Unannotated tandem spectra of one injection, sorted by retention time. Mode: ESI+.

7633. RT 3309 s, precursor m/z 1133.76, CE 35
above 50% of base peak at m/z 1101.49.
15-50% at m/z 1102.50.

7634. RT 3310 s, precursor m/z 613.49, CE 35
above 50% of base peak at m/z 595.52.
15-50% at m/z 503.51,521.40,522.49,539.58,596.62.
below 15% at m/z 335.41,337.45,489.60,557.14.

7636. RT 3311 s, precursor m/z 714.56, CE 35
above 50% of base peak at m/z 696.35.
15-50% at m/z 534.51.
below 15% at m/z 516.45,573.45,697.55.

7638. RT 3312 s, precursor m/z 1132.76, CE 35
above 50% of base peak at m/z 1101.45.
below 15% at m/z 665.28.

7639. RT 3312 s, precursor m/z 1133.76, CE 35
above 50% of base peak at m/z 1101.46.
15-50% at m/z 1102.49.
below 15% at m/z 1043.46.

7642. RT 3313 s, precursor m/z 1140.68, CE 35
above 50% of base peak at m/z 1081.65,1082.64.
15-50% at m/z 1083.69,1121.71,1122.72.
below 15% at m/z 1010.58,1053.65,1084.65,1123.73.

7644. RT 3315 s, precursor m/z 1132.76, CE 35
above 50% of base peak at m/z 1101.47.
below 15% at m/z 665.37,1043.30.

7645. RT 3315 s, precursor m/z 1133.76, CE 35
above 50% of base peak at m/z 1101.51.
15-50% at m/z 1102.51.

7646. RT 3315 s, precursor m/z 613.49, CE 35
above 50% of base peak at m/z 595.50.
15-50% at m/z 503.47,521.53,539.50,596.49.
below 15% at m/z 335.33,337.45,515.39,522.51,543.64.

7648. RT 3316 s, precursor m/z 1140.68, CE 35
above 50% of base peak at m/z 1081.63,1082.67.
15-50% at m/z 1083.66,1121.67,1122.63.
below 15% at m/z 914.66,1010.51,1084.69,1123.67.

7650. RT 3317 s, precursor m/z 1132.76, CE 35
above 50% of base peak at m/z 1101.49.
below 15% at m/z 665.41,1043.46.

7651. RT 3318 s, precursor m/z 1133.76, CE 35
above 50% of base peak at m/z 1101.45,1102.51.
below 15% at m/z 1043.48.

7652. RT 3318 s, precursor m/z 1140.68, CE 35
above 50% of base peak at m/z 1081.64,1082.64.
15-50% at m/z 1083.66,1121.71,1122.74.
below 15% at m/z 1010.68,1053.63,1084.68,1123.75,1124.79.

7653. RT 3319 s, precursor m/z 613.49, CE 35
above 50% of base peak at m/z 595.49.
15-50% at m/z 489.42,503.34,521.48,539.45,596.56.
below 15% at m/z 333.42,504.55,540.47,543.46.

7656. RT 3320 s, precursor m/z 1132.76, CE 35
above 50% of base peak at m/z 1101.44.
below 15% at m/z 665.48,1043.51,1102.51.

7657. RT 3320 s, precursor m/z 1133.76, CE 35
above 50% of base peak at m/z 1101.48.
15-50% at m/z 1102.46.

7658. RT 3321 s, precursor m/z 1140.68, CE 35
above 50% of base peak at m/z 1081.58,1082.69.
15-50% at m/z 1083.70,1121.70,1122.64.
below 15% at m/z 1010.55,1053.57,1084.85,1123.68.

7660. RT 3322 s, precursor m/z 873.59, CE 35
above 50% of base peak at m/z 533.38,593.40.
15-50% at m/z 534.35,592.50,594.35.
below 15% at m/z 535.35,595.36.

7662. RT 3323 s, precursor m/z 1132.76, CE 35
above 50% of base peak at m/z 1101.41.
below 15% at m/z 1043.37.

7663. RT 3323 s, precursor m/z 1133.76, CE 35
above 50% of base peak at m/z 1101.46,1102.49.
below 15% at m/z 1043.59.

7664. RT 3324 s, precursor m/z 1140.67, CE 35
above 50% of base peak at m/z 1081.67,1082.62.
15-50% at m/z 1083.63,1121.69,1122.63.
below 15% at m/z 1010.73,1053.67,1084.68,1123.63.

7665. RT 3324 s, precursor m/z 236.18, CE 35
above 50% of base peak at m/z 86.09.
below 15% at m/z 87.07.

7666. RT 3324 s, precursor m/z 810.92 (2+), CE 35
above 50% of base peak at m/z 736.67.
15-50% at m/z 666.05,679.81,680.54,722.61,737.61,788.12,1164.65.
below 15% at m/z 1165.64,1222.64.

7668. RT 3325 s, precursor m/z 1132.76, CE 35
above 50% of base peak at m/z 1101.44.
below 15% at m/z 1043.50.

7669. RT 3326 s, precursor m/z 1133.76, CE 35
above 50% of base peak at m/z 1101.47.
15-50% at m/z 1102.48.

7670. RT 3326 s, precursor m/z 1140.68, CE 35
above 50% of base peak at m/z 1081.67,1082.69.
15-50% at m/z 1083.72,1121.65,1122.67.
below 15% at m/z 1010.50,1053.63,1084.72,1123.67.

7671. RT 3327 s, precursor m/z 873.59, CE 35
above 50% of base peak at m/z 533.33,593.42.
15-50% at m/z 534.38,592.49,594.36.
below 15% at m/z 535.37,595.35.

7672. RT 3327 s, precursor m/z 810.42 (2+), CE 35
above 50% of base peak at m/z 736.69.
15-50% at m/z 665.94,679.83,680.45,737.64,788.18,1164.58.
below 15% at m/z 793.49,1165.62,1221.62.

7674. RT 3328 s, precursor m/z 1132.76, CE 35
above 50% of base peak at m/z 1101.48.
below 15% at m/z 665.34,1043.38,1102.63.

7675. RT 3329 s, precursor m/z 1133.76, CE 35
above 50% of base peak at m/z 1101.50.
15-50% at m/z 1102.49.

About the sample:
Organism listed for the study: Glycine max
Acquired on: LTQ-FT (Thermo Fisher Scientific)
Run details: organism: Glycine max; cultivar: Kamogawashichiri; tissue: green seed
Project: Comparison of seed metabolites among soybean varieties
Repository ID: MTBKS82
